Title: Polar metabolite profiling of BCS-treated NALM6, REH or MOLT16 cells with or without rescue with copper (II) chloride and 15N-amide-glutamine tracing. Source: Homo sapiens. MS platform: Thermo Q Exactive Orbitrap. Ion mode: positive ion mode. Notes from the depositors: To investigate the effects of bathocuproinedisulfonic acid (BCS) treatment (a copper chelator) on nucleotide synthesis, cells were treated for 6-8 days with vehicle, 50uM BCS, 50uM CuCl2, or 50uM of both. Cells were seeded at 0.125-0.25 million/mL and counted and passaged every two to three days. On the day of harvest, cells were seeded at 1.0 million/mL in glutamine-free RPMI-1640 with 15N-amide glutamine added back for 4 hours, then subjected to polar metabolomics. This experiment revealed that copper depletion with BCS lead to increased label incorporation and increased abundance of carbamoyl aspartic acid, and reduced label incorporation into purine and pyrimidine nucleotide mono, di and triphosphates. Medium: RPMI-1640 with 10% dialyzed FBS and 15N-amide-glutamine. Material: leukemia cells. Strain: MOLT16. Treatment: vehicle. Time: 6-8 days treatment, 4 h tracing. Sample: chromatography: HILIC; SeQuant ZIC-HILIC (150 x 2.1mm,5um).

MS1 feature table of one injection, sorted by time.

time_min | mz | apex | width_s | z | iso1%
5.00 | 182.045 | 1.6e5 | 30 | - | -
5.00 | 393.290 | 1.1e5 | 38 | - | -
5.03 | 120.045 | 9.9e4 | 13 | - | -
5.03 | 132.066 | 7.6e4 | 16 | - | -
5.05 | 243.060 | 3.2e5 | 90 | - | -
5.05 | 111.081 | 1.7e5 | 7 | - | -
5.05 | 178.159 | 1.0e5 | 59 | - | -
5.05 | 90.547 | 9.7e4 | 36 | - | -
5.05 | 158.064 | 9.5e4 | 41 | - | -
5.05 | 317.097 | 7.8e4 | 17 | - | -
5.07 | 173.038 | 1.5e5 | 17 | - | -
5.07 | 329.004 | 9.8e4 | 51 | - | -
5.07 | 313.142 | 8.9e4 | 16 | - | -
5.07 | 274.103 | 7.7e4 | 23 | - | -
5.10 | 86.084 | 1.3e5 | 16 | - | -
5.12 | 185.056 | 1.2e5 | 25 | - | -
5.12 | 284.294 | 9.1e4 | 59 | - | -
5.12 | 160.061 | 8.7e4 | 7 | - | -
5.15 | 378.074 | 9.9e4 | 23 | - | -
5.17 | 544.034 | 7.2e5 | 61 | 1 | 22
5.17 | 396.978 | 1.7e5 | 38 | - | -
5.17 | 436.932 | 1.0e5 | 17 | - | -
5.17 | 413.022 | 1.0e5 | 13 | - | -
5.17 | 189.114 | 9.5e4 | 16 | - | -
5.17 | 172.142 | 8.6e4 | 20 | - | -
5.20 | 336.091 | 1.1e5 | 14 | - | -
5.20 | 720.585 | 1.1e5 | 7 | - | -
5.22 | 140.082 | 9.7e5 | 7 | - | -
5.22 | 225.087 | 1.8e5 | 20 | - | -
5.22 | 869.939 | 1.3e5 | 62 | - | -
5.22 | 286.091 | 1.1e5 | 23 | - | -
5.22 | 130.086 | 7.5e4 | 10 | - | -
5.24 | 309.226 | 9.1e4 | 9 | - | -
5.27 | 136.087 | 6.4e5 | 30 | - | -
5.29 | 452.021 | 1.9e5 | 36 | - | -
5.29 | 194.140 | 1.5e5 | 14 | - | -
5.29 | 166.050 | 1.2e5 | 33 | - | -
5.29 | 126.094 | 9.8e4 | 10 | - | -
5.29 | 399.102 | 9.4e4 | 16 | - | -
5.29 | 414.227 | 8.6e4 | 23 | - | -
5.29 | 108.056 | 7.8e4 | 19 | - | -
5.32 | 119.082 | 3.8e5 | 16 | - | -
5.32 | 124.082 | 2.4e5 | 13 | - | -
5.34 | 97.064 | 1.6e5 | 12 | - | -
5.34 | 169.015 | 9.8e4 | 28 | - | -
5.34 | 313.142 | 8.9e4 | 13 | - | -
5.34 | 173.201 | 7.9e4 | 33 | - | -
5.36 | 413.959 | 2.0e5 | 46 | - | -
5.36 | 529.079 | 1.3e5 | 14 | - | -
5.36 | 257.070 | 1.0e5 | 13 | - | -
5.36 | 377.984 | 8.2e4 | 10 | - | -
5.36 | 178.123 | 7.9e4 | 20 | - | -
5.36 | 164.101 | 7.8e4 | 9 | - | -
5.39 | 123.079 | 9.4e5 | 12 | - | -
5.39 | 125.084 | 7.3e5 | 12 | - | -
5.39 | 99.079 | 6.0e5 | 10 | - | -
5.39 | 100.063 | 5.2e5 | 12 | - | -
5.39 | 124.092 | 4.1e5 | 22 | - | -
5.39 | 124.083 | 4.0e5 | 9 | - | -
5.39 | 227.048 | 3.2e5 | 23 | - | -
5.39 | 139.074 | 2.7e5 | 12 | - | -
5.39 | 242.031 | 2.0e5 | 29 | - | -
5.39 | 209.056 | 9.5e4 | 33 | - | -
5.39 | 175.090 | 9.3e4 | 36 | - | -
5.39 | 72.068 | 8.9e4 | 12 | - | -
5.39 | 199.144 | 8.1e4 | 7 | - | -
5.41 | 87.092 | 9.2e5 | 14 | - | -
5.41 | 315.118 | 1.3e5 | 86 | - | -
5.41 | 413.782 | 1.0e5 | 9 | - | -
5.44 | 396.978 | 2.1e5 | 29 | - | -
5.44 | 535.093 | 1.7e5 | 14 | - | -
5.44 | 290.240 | 1.5e5 | 10 | - | -
5.44 | 151.050 | 7.7e4 | 13 | - | -
5.44 | 269.076 | 7.6e4 | 12 | - | -
5.46 | 247.092 | 3.4e5 | 29 | - | -
5.49 | 155.129 | 1.3e5 | 20 | - | -
5.49 | 123.075 | 1.1e5 | 20 | - | -
5.49 | 148.064 | 7.8e4 | 25 | - | -
5.51 | 211.072 | 5.0e5 | 25 | - | -
5.51 | 130.159 | 4.2e5 | 17 | - | -
5.51 | 414.042 | 3.4e5 | 46 | - | -
5.51 | 321.064 | 2.0e5 | 16 | - | -
5.51 | 135.067 | 2.0e5 | 7 | - | -
5.51 | 494.044 | 1.9e5 | 9 | - | -
5.51 | 395.993 | 1.6e5 | 25 | - | -
5.51 | 350.985 | 1.4e5 | 61 | - | -
5.51 | 167.155 | 1.4e5 | 10 | - | -
5.51 | 209.092 | 1.3e5 | 16 | - | -
5.51 | 413.022 | 1.3e5 | 20 | - | -
5.51 | 90.547 | 1.2e5 | 16 | - | -
5.51 | 181.061 | 1.0e5 | 38 | - | -
5.51 | 610.980 | 8.8e4 | 20 | - | -
5.51 | 96.044 | 7.8e4 | 12 | - | -
5.53 | 110.071 | 1.0e6 | 19 | - | -
5.53 | 154.098 | 1.0e6 | 6 | - | -
5.53 | 367.004 | 1.0e6 | 6 | 1 | 14
5.53 | 179.093 | 9.6e5 | 7 | - | -
5.53 | 791.963 | 9.4e5 | 6 | 1 | 25
5.53 | 351.009 | 9.3e5 | 78 | - | -
5.53 | 294.053 | 9.2e5 | 6 | - | -
5.53 | 155.093 | 8.7e5 | 6 | - | -
5.53 | 126.066 | 8.1e5 | 6 | - | -
5.53 | 152.082 | 7.6e5 | 6 | - | -
5.53 | 149.082 | 7.3e5 | 13 | - | -
5.53 | 138.103 | 6.8e5 | 20 | - | -
5.53 | 127.087 | 6.7e5 | 6 | - | -
5.53 | 156.077 | 6.5e5 | 6 | - | -
5.53 | 166.098 | 6.5e5 | 6 | - | -
5.53 | 175.098 | 6.4e5 | 6 | - | -
5.53 | 170.093 | 6.0e5 | 6 | - | -
5.53 | 267.043 | 5.7e5 | 6 | - | -
5.53 | 167.093 | 5.7e5 | 7 | - | -
5.53 | 193.109 | 5.7e5 | 6 | - | -
5.53 | 125.082 | 5.7e5 | 7 | - | -
5.53 | 102.066 | 5.6e5 | 7 | - | -
5.53 | 165.077 | 5.4e5 | 6 | - | -
5.53 | 181.109 | 5.3e5 | 7 | - | -
5.53 | 128.082 | 5.3e5 | 7 | - | -
5.53 | 169.109 | 5.2e5 | 7 | - | -
5.53 | 89.995 | 5.0e5 | 13 | - | -
5.53 | 194.104 | 4.6e5 | 6 | - | -
5.53 | 117.066 | 4.6e5 | 6 | - | -
5.53 | 168.077 | 4.5e5 | 6 | - | -
5.53 | 164.082 | 4.5e5 | 6 | - | -
5.53 | 209.103 | 4.5e5 | 4 | - | -
5.53 | 150.103 | 4.4e5 | 7 | - | -
5.53 | 197.104 | 4.4e5 | 6 | - | -
5.53 | 123.067 | 4.4e5 | 7 | - | -
5.53 | 307.048 | 4.3e5 | 6 | - | -
5.53 | 202.109 | 4.3e5 | 6 | - | -
5.53 | 206.104 | 4.3e5 | 6 | - | -
5.53 | 208.119 | 4.2e5 | 6 | - | -
5.53 | 176.093 | 4.2e5 | 7 | - | -
5.53 | 191.093 | 4.1e5 | 6 | - | -
5.53 | 130.098 | 4.0e5 | 9 | - | -
5.53 | 115.087 | 4.0e5 | 7 | - | -
5.53 | 205.109 | 4.0e5 | 10 | - | -
5.53 | 177.114 | 3.9e5 | 16 | - | -
5.53 | 285.107 | 3.8e5 | 32 | - | -
5.53 | 183.088 | 3.8e5 | 7 | - | -
5.53 | 134.071 | 3.8e5 | 7 | - | -
5.53 | 182.093 | 3.7e5 | 9 | - | -
5.53 | 141.077 | 3.7e5 | 6 | - | -
5.53 | 479.032 | 3.6e5 | 17 | - | -
5.53 | 232.119 | 3.6e5 | 6 | - | -
5.53 | 168.113 | 3.5e5 | 9 | - | -
5.53 | 139.087 | 3.5e5 | 6 | - | -
5.53 | 161.082 | 3.4e5 | 13 | - | -
5.53 | 148.087 | 3.4e5 | 7 | - | -
5.53 | 225.069 | 3.3e5 | 6 | - | -
5.53 | 295.048 | 3.3e5 | 9 | - | -
5.53 | 335.015 | 3.2e5 | 6 | - | -
5.53 | 184.108 | 3.2e5 | 6 | - | -
5.53 | 266.022 | 3.2e5 | 7 | - | -
5.53 | 218.104 | 3.2e5 | 7 | - | -
5.53 | 142.061 | 3.1e5 | 6 | - | -
5.53 | 184.007 | 3.1e5 | 19 | - | -
5.53 | 282.053 | 3.1e5 | 12 | - | -
5.53 | 178.098 | 3.1e5 | 7 | - | -
5.53 | 129.102 | 3.0e5 | 9 | - | -
5.53 | 382.999 | 3.0e5 | 6 | - | -
5.53 | 195.088 | 3.0e5 | 9 | - | -
5.53 | 211.119 | 2.9e5 | 10 | - | -
5.53 | 348.993 | 2.9e5 | 6 | - | -
5.53 | 114.066 | 2.8e5 | 6 | - | -
5.53 | 188.093 | 2.8e5 | 7 | - | -
5.53 | 213.099 | 2.8e5 | 9 | - | -
5.53 | 308.069 | 2.8e5 | 10 | - | -
5.53 | 336.075 | 2.7e5 | 6 | - | -
5.53 | 236.114 | 2.6e5 | 6 | - | -
5.53 | 150.066 | 2.6e5 | 6 | - | -
5.53 | 144.077 | 2.6e5 | 6 | - | -
5.53 | 145.097 | 2.6e5 | 12 | - | -
5.53 | 204.124 | 2.6e5 | 14 | - | -
5.53 | 467.032 | 2.6e5 | 17 | - | -
5.53 | 334.059 | 2.5e5 | 10 | - | -
5.53 | 177.077 | 2.5e5 | 6 | - | -
5.53 | 158.093 | 2.5e5 | 7 | - | -
5.53 | 154.061 | 2.5e5 | 6 | - | -
5.53 | 189.114 | 2.5e5 | 4 | - | -
5.53 | 207.124 | 2.4e5 | 9 | - | -
5.53 | 269.058 | 2.4e5 | 9 | - | -
5.53 | 124.051 | 2.4e5 | 6 | - | -
5.53 | 217.120 | 2.4e5 | 12 | - | -
5.53 | 270.053 | 2.3e5 | 10 | - | -
5.53 | 214.109 | 2.3e5 | 13 | - | -
5.53 | 99.092 | 2.2e5 | 17 | - | -
5.53 | 612.996 | 2.2e5 | 7 | - | -
5.53 | 116.082 | 2.2e5 | 7 | - | -
5.53 | 181.991 | 2.2e5 | 19 | - | -
5.53 | 298.048 | 2.1e5 | 12 | - | -
5.53 | 453.016 | 2.1e5 | 17 | - | -
5.53 | 179.082 | 2.1e5 | 9 | - | -
5.53 | 156.113 | 2.1e5 | 6 | - | -
5.53 | 171.088 | 2.1e5 | 13 | - | -
5.53 | 141.103 | 2.1e5 | 7 | - | -
5.53 | 173.082 | 2.0e5 | 6 | - | -
5.53 | 326.090 | 2.0e5 | 7 | - | -
5.53 | 424.026 | 2.0e5 | 7 | - | -
5.53 | 234.134 | 2.0e5 | 13 | - | -
5.53 | 275.124 | 1.9e5 | 6 | - | -
5.53 | 185.104 | 1.9e5 | 10 | - | -
5.53 | 229.082 | 1.8e5 | 33 | - | -
5.53 | 337.059 | 1.8e5 | 9 | - | -
5.53 | 162.103 | 1.8e5 | 13 | - | -
5.53 | 176.082 | 1.8e5 | 14 | - | -
5.53 | 216.124 | 1.7e5 | 7 | - | -
5.53 | 199.119 | 1.7e5 | 6 | - | -
5.53 | 157.097 | 1.7e5 | 9 | - | -
5.53 | 144.113 | 1.7e5 | 19 | - | -
5.53 | 455.032 | 1.7e5 | 46 | - | -
5.53 | 75.055 | 1.6e5 | 29 | - | -
5.53 | 518.044 | 1.5e5 | 23 | - | -
5.53 | 136.051 | 1.5e5 | 4 | - | -
5.53 | 169.061 | 1.5e5 | 10 | - | -
5.53 | 229.119 | 1.4e5 | 9 | - | -
5.53 | 438.042 | 1.4e5 | 13 | - | -
5.53 | 830.903 | 1.3e5 | 103 | - | -
5.53 | 207.088 | 1.3e5 | 9 | - | -
5.53 | 102.128 | 1.3e5 | 10 | - | -
5.53 | 188.056 | 1.3e5 | 57 | - | -
5.53 | 139.062 | 1.3e5 | 13 | - | -
5.53 | 120.056 | 1.2e5 | 25 | - | -
5.53 | 133.076 | 1.2e5 | 14 | - | -
5.53 | 165.996 | 1.2e5 | 16 | - | -
5.53 | 279.092 | 1.1e5 | 36 | - | -
5.53 | 435.938 | 1.0e5 | 19 | - | -
5.53 | 100.087 | 9.7e4 | 19 | - | -
5.56 | 90.108 | 4.4e5 | 70 | - | -
5.56 | 103.500 | 2.8e5 | 71 | - | -
5.56 | 814.970 | 1.9e5 | 70 | - | -
5.56 | 90.219 | 1.5e5 | 54 | - | -
5.56 | 100.039 | 1.2e5 | 25 | - | -
5.56 | 267.097 | 1.1e5 | 26 | - | -
5.56 | 436.932 | 9.9e4 | 19 | - | -
5.61 | 175.090 | 1.0e5 | 13 | - | -
5.65 | 164.056 | 8.0e4 | 12 | - | -
5.68 | 127.062 | 1.0e6 | 25 | - | -
5.70 | 158.045 | 7.8e5 | 23 | - | -
5.70 | 813.972 | 7.6e5 | 70 | - | -
5.70 | 89.995 | 4.1e5 | 12 | - | -
5.70 | 417.996 | 2.5e5 | 55 | - | -
5.70 | 403.004 | 1.1e5 | 13 | - | -
5.70 | 732.999 | 9.8e4 | 10 | - | -
5.70 | 90.220 | 9.7e4 | 29 | - | -
5.70 | 129.056 | 8.0e4 | 12 | - | -
5.73 | 319.019 | 1.0e6 | 51 | 1 | 19
5.73 | 294.053 | 8.5e5 | 6 | - | -
5.73 | 155.093 | 6.7e5 | 30 | - | -
5.73 | 175.098 | 6.6e5 | 9 | - | -
5.73 | 150.103 | 6.5e5 | 6 | - | -
5.73 | 156.077 | 6.3e5 | 26 | - | -
5.73 | 152.082 | 6.2e5 | 6 | - | -
5.73 | 127.087 | 6.1e5 | 6 | - | -
5.73 | 169.109 | 5.7e5 | 16 | - | -
5.73 | 170.093 | 5.2e5 | 6 | - | -
5.73 | 193.109 | 4.9e5 | 6 | - | -
5.73 | 267.043 | 4.8e5 | 7 | - | -
5.73 | 181.109 | 4.8e5 | 6 | - | -
5.73 | 123.067 | 4.7e5 | 7 | - | -
5.73 | 134.071 | 4.5e5 | 6 | - | -
5.73 | 225.069 | 4.5e5 | 6 | - | -
5.73 | 276.070 | 4.2e5 | 81 | - | -
5.73 | 194.104 | 4.2e5 | 10 | - | -
5.73 | 139.087 | 4.2e5 | 7 | - | -
5.73 | 164.082 | 4.1e5 | 7 | - | -
5.73 | 197.104 | 4.0e5 | 6 | - | -
5.73 | 168.077 | 3.9e5 | 7 | - | -
5.73 | 336.022 | 3.8e5 | 150 | - | -
5.73 | 168.113 | 3.8e5 | 6 | - | -
5.73 | 164.093 | 3.7e5 | 7 | - | -
5.73 | 191.093 | 3.6e5 | 10 | - | -
5.73 | 183.088 | 3.6e5 | 6 | - | -
5.73 | 202.109 | 3.5e5 | 48 | - | -
5.73 | 195.088 | 3.5e5 | 9 | - | -
5.73 | 205.109 | 3.4e5 | 9 | - | -
5.73 | 266.022 | 3.4e5 | 10 | - | -
5.73 | 148.087 | 3.2e5 | 25 | - | -
5.73 | 141.077 | 3.1e5 | 26 | - | -
5.73 | 207.124 | 3.0e5 | 10 | - | -
5.73 | 178.098 | 2.8e5 | 9 | - | -
5.73 | 232.119 | 2.8e5 | 10 | - | -
5.73 | 209.103 | 2.6e5 | 10 | - | -
5.73 | 295.048 | 2.5e5 | 7 | - | -
5.73 | 377.165 | 2.3e5 | 26 | - | -
5.73 | 211.054 | 2.3e5 | 42 | - | -
5.73 | 189.114 | 2.3e5 | 14 | - | -
5.73 | 152.118 | 2.0e5 | 61 | - | -
5.73 | 233.114 | 1.9e5 | 6 | - | -
5.73 | 303.044 | 1.8e5 | 22 | - | -
5.73 | 393.289 | 1.7e5 | 96 | - | -
5.73 | 150.001 | 1.7e5 | 28 | - | -
5.73 | 366.984 | 1.7e5 | 36 | - | -
5.73 | 163.072 | 1.5e5 | 17 | - | -
5.73 | 150.066 | 1.5e5 | 35 | - | -
5.73 | 253.027 | 1.4e5 | 9 | - | -
5.73 | 242.066 | 1.4e5 | 23 | - | -
5.73 | 169.015 | 1.4e5 | 57 | - | -
5.73 | 256.263 | 1.4e5 | 36 | - | -
5.73 | 198.186 | 1.3e5 | 20 | - | -
5.73 | 185.056 | 1.3e5 | 13 | - | -
5.73 | 430.000 | 1.3e5 | 148 | - | -
5.73 | 199.984 | 1.3e5 | 10 | - | -
5.73 | 199.072 | 1.2e5 | 10 | - | -
5.73 | 197.092 | 1.2e5 | 20 | - | -
5.73 | 292.113 | 1.1e5 | 17 | - | -
5.73 | 152.034 | 1.0e5 | 17 | - | -
5.73 | 313.142 | 9.9e4 | 20 | - | -
5.75 | 215.066 | 8.4e5 | 17 | 1 | 11
5.75 | 353.115 | 6.8e5 | 12 | 1 | 22
5.75 | 528.075 | 3.8e5 | 12 | 1 | 27
5.75 | 227.048 | 3.2e5 | 33 | - | -
5.75 | 286.055 | 2.7e5 | 19 | - | -
5.75 | 398.975 | 2.6e5 | 23 | - | -
5.75 | 365.992 | 2.5e5 | 67 | - | -
5.75 | 179.082 | 1.9e5 | 28 | - | -
5.75 | 332.097 | 1.7e5 | 10 | - | -
5.75 | 124.081 | 1.6e5 | 49 | - | -
5.75 | 327.007 | 1.2e5 | 115 | - | -
5.75 | 246.060 | 1.2e5 | 7 | - | -
5.75 | 228.232 | 1.1e5 | 26 | - | -
5.75 | 156.029 | 8.5e4 | 14 | - | -
5.75 | 90.547 | 8.2e4 | 13 | - | -
5.75 | 251.185 | 8.2e4 | 14 | - | -
5.78 | 144.982 | 9.1e5 | 49 | - | -
5.78 | 431.092 | 8.5e5 | 14 | 1 | 17
5.78 | 245.076 | 4.7e5 | 13 | - | -
5.78 | 304.065 | 3.5e5 | 23 | - | -
5.78 | 146.981 | 3.4e5 | 41 | - | -
5.78 | 132.096 | 1.5e5 | 10 | - | -
5.78 | 178.050 | 1.2e5 | 13 | - | -
5.78 | 286.103 | 1.1e5 | 16 | - | -
5.78 | 241.082 | 9.4e4 | 12 | - | -
5.78 | 240.050 | 8.6e4 | 9 | - | -
5.80 | 271.038 | 6.0e5 | 17 | 1 | 16
5.80 | 697.016 | 2.7e5 | 19 | 1 | 28
5.80 | 380.983 | 1.1e5 | 65 | - | -
5.80 | 454.054 | 1.1e5 | 12 | - | -
5.80 | 340.112 | 1.1e5 | 19 | - | -
5.80 | 207.077 | 9.7e4 | 13 | - | -
5.80 | 246.068 | 8.6e4 | 20 | - | -
5.80 | 581.009 | 7.8e4 | 12 | - | -
5.80 | 289.102 | 7.8e4 | 13 | - | -
5.80 | 148.058 | 7.5e4 | 10 | - | -
5.82 | 149.082 | 6.4e5 | 81 | - | -
5.82 | 142.098 | 4.6e5 | 81 | - | -
5.82 | 124.082 | 3.2e5 | 67 | - | -
5.82 | 108.044 | 2.3e5 | 36 | - | -
5.82 | 226.017 | 1.8e5 | 44 | - | -
5.82 | 127.098 | 1.7e5 | 46 | - | -
5.82 | 359.107 | 1.3e5 | 25 | - | -
5.82 | 100.087 | 1.2e5 | 6 | - | -
5.82 | 385.087 | 1.2e5 | 13 | - | -
5.82 | 526.023 | 1.2e5 | 12 | - | -
5.82 | 444.124 | 9.5e4 | 6 | - | -
5.82 | 243.049 | 9.1e4 | 17 | - | -
5.82 | 199.145 | 8.4e4 | 29 | - | -
5.85 | 97.076 | 9.4e5 | 9 | - | -
5.85 | 165.114 | 8.7e5 | 44 | - | -
5.85 | 138.103 | 7.5e5 | 76 | - | -
5.85 | 123.079 | 7.3e5 | 32 | - | -
5.85 | 178.109 | 7.2e5 | 45 | - | -
5.85 | 99.055 | 5.7e5 | 45 | - | -
5.85 | 99.092 | 4.9e5 | 7 | - | -
5.85 | 192.125 | 4.9e5 | 45 | - | -
5.85 | 115.087 | 4.7e5 | 17 | - | -
5.85 | 176.093 | 3.6e5 | 64 | - | -
5.85 | 87.055 | 3.5e5 | 42 | - | -
5.85 | 167.129 | 3.4e5 | 7 | - | -
5.85 | 124.091 | 3.4e5 | 49 | - | -
5.85 | 124.051 | 2.4e5 | 41 | - | -
5.85 | 135.067 | 2.3e5 | 48 | - | -
5.85 | 361.123 | 2.3e5 | 45 | - | -
5.85 | 97.064 | 2.2e5 | 9 | - | -
5.85 | 76.039 | 2.2e5 | 10 | - | -
5.85 | 112.051 | 2.1e5 | 51 | - | -
5.85 | 101.035 | 1.7e5 | 23 | - | -
5.85 | 113.090 | 1.5e5 | 73 | - | -
5.85 | 99.068 | 1.4e5 | 35 | - | -
5.85 | 206.140 | 1.4e5 | 7 | - | -
5.85 | 96.056 | 1.4e5 | 22 | - | -
5.85 | 179.129 | 1.3e5 | 13 | - | -
5.85 | 168.090 | 1.1e5 | 13 | - | -
5.85 | 261.060 | 9.2e4 | 13 | - | -
5.87 | 245.065 | 7.3e5 | 33 | - | -
5.87 | 204.087 | 6.0e5 | 129 | - | -
5.87 | 138.116 | 5.5e5 | 22 | - | -
5.87 | 162.076 | 3.8e5 | 23 | - | -
5.87 | 362.079 | 3.0e5 | 39 | - | -
5.87 | 352.016 | 1.4e5 | 65 | - | -
5.87 | 286.091 | 1.3e5 | 22 | - | -
5.87 | 91.107 | 1.1e5 | 14 | - | -
5.87 | 100.039 | 1.0e5 | 16 | - | -
5.87 | 289.072 | 9.6e4 | 25 | - | -
5.87 | 102.091 | 9.5e4 | 117 | - | -
5.90 | 283.037 | 7.1e5 | 61 | 1 | 12
5.90 | 269.076 | 3.1e5 | 20 | - | -
5.90 | 296.096 | 2.0e5 | 38 | - | -
5.90 | 254.095 | 1.6e5 | 28 | - | -
5.90 | 560.045 | 1.5e5 | 17 | - | -
